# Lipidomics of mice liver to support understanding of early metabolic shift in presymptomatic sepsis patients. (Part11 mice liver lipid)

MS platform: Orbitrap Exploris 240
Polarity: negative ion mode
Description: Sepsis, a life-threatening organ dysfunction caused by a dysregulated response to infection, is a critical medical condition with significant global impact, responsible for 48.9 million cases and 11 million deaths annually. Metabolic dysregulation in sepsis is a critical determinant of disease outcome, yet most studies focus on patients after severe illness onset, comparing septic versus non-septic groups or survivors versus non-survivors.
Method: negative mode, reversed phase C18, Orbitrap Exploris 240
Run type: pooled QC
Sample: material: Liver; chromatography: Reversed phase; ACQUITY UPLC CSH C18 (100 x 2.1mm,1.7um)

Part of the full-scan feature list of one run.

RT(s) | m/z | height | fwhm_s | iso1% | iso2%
63 | 425.053 | 1.9e6 | 3 | 35 | 57
64 | 202.079 | 2.6e6 | 5 | 9 | -
64 | 503.066 | 4.8e7 | 5 | 38 | 20
64 | 564.330 | 1.5e7 | 3 | 32 | 6
64 | 532.019 | 5.6e6 | 4 | 35 | 22
64 | 521.991 | 4.4e6 | 5 | 38 | 52
64 | 373.045 | 3.2e6 | 5 | 28 | 17
64 | 828.113 | 2.9e6 | 4 | - | -
64 | 829.113 | 2.5e6 | 4 | - | -
64 | 553.049 | 2.3e6 | 4 | 41 | 26
65 | 500.278 | 6.6e6 | 3 | 26 | 6
66 | 535.019 | 2.4e6 | 3 | 33 | -
67 | 476.278 | 2.3e6 | 3 | 30 | 6
68 | 533.059 | 2.2e6 | 6 | 40 | 25
70 | 609.038 | 2.7e6 | 3 | 42 | 30
80 | 540.330 | 2.0e7 | 4 | 30 | 6
80 | 533.059 | 1.0e7 | 3 | 41 | 26
80 | 373.045 | 5.7e6 | 3 | 29 | 17
80 | 579.063 | 2.6e6 | 3 | 40 | -
80 | 499.072 | 1.9e6 | 3 | 43 | 57
81 | 503.066 | 1.0e7 | 4 | 36 | 27
82 | 563.033 | 1.2e7 | 3 | 44 | 28
83 | 447.064 | 5.4e6 | 4 | 36 | 21
83 | 225.008 | 3.8e6 | 4 | - | -
83 | 297.047 | 2.9e6 | 7 | - | -
84 | 452.278 | 8.1e6 | 3 | 24 | 4
85 | 223.028 | 4.4e7 | 3 | - | -
85 | 239.060 | 4.2e7 | 3 | - | -
85 | 224.027 | 5.9e6 | 3 | 9 | 4
85 | 240.059 | 5.7e6 | 3 | 8 | 5
85 | 241.056 | 4.1e6 | 3 | - | -
85 | 993.202 | 3.9e6 | 5 | 88 | 85
85 | 225.025 | 3.8e6 | 3 | - | -
85 | 976.150 | 3.8e6 | 5 | 86 | 78
85 | 202.079 | 3.2e6 | 5 | 12 | -
85 | 566.346 | 2.5e6 | 4 | 32 | 10
85 | 627.067 | 2.4e6 | 5 | 52 | 38
85 | 577.085 | 5.9e7 | 6 | 44 | 25
85 | 373.045 | 2.3e7 | 3 | 31 | 19
85 | 463.095 | 5.2e6 | 3 | 38 | 23
85 | 509.100 | 2.6e6 | 3 | 41 | 28
85 | 497.092 | 2.0e6 | 5 | 39 | 54
86 | 606.038 | 3.7e6 | 5 | 50 | 30
87 | 596.009 | 6.2e6 | 6 | 46 | 48
87 | 585.981 | 3.5e6 | 6 | 47 | 92
89 | 478.294 | 4.1e6 | 4 | 27 | 5
91 | 637.052 | 1.8e6 | 3 | 49 | 37
100 | 683.057 | 2.9e6 | 3 | 49 | 36
100 | 567.088 | 2.2e6 | 3 | 50 | 34
108 | 473.073 | 5.1e6 | 4 | 31 | 17
112 | 637.052 | 2.6e6 | 4 | 48 | 38
114 | 568.362 | 7.2e6 | 5 | 29 | 7
114 | 206.973 | 3.7e6 | 30 | 4 | 2
119 | 651.104 | 4.4e7 | 8 | 52 | 36
119 | 299.026 | 2.4e6 | 4 | - | -
120 | 313.078 | 5.3e7 | 4 | 22 | 14
120 | 241.056 | 1.2e7 | 4 | - | -
120 | 224.027 | 9.4e6 | 4 | 10 | 7
120 | 297.047 | 7.0e6 | 4 | - | -
120 | 1142.240 | 4.6e6 | 5 | 98 | 64
120 | 1141.239 | 4.0e6 | 6 | - | -
120 | 701.086 | 1.9e6 | 7 | 54 | 41
120 | 239.060 | 1.1e8 | 4 | - | -
120 | 223.028 | 7.2e7 | 4 | - | -
120 | 581.140 | 2.2e7 | 4 | 51 | 36
120 | 240.059 | 1.5e7 | 4 | 7 | 6
120 | 480.309 | 1.2e7 | 4 | 29 | 5
120 | 225.025 | 7.3e6 | 4 | - | -
120 | 202.079 | 5.4e6 | 5 | 14 | -
120 | 1124.188 | 2.2e6 | 6 | 90 | 90
121 | 571.111 | 4.9e6 | 6 | 51 | 63
121 | 680.057 | 2.1e6 | 8 | 56 | 49
122 | 327.233 | 2.2e6 | 4 | - | -
123 | 670.028 | 3.1e6 | 9 | 56 | 63
123 | 659.999 | 2.7e6 | 10 | - | -
123 | 661.997 | 2.4e6 | 10 | 46 | 39
129 | 206.973 | 3.0e6 | 14 | 6 | -
129 | 595.101 | 2.5e6 | 3 | 55 | 36
129 | 299.026 | 1.8e6 | 8 | - | -
129 | 445.239 | 4.8e6 | 5 | 22 | 4
129 | 667.533 | 4.8e6 | 3 | 40 | 8
129 | 371.066 | 3.1e6 | 4 | 31 | 17
129 | 507.121 | 3.0e6 | 7 | 43 | 25
130 | 223.028 | 5.3e6 | 5 | - | -
132 | 567.088 | 2.0e7 | 3 | 51 | 36
132 | 521.082 | 5.8e6 | 3 | 46 | 31
133 | 557.059 | 3.5e6 | 3 | 46 | 65
133 | 635.075 | 2.7e6 | 3 | 47 | -
134 | 637.051 | 3.6e6 | 4 | 50 | 38
135 | 651.104 | 3.3e6 | 6 | 49 | 33
135 | 671.099 | 5.3e6 | 4 | 62 | 49
136 | 787.066 | 2.8e6 | 4 | 65 | 48
137 | 653.080 | 2.3e6 | 3 | 51 | 31
139 | 577.085 | 3.9e7 | 5 | 41 | 27
139 | 585.980 | 6.5e6 | 3 | 38 | 70
139 | 596.009 | 4.2e6 | 5 | 46 | 66
140 | 976.150 | 2.7e6 | 4 | 74 | 83
140 | 549.089 | 2.1e6 | 4 | 45 | 57
140 | 947.197 | 1.9e6 | 3 | 90 | -
141 | 461.116 | 5.2e8 | 5 | 43 | 26
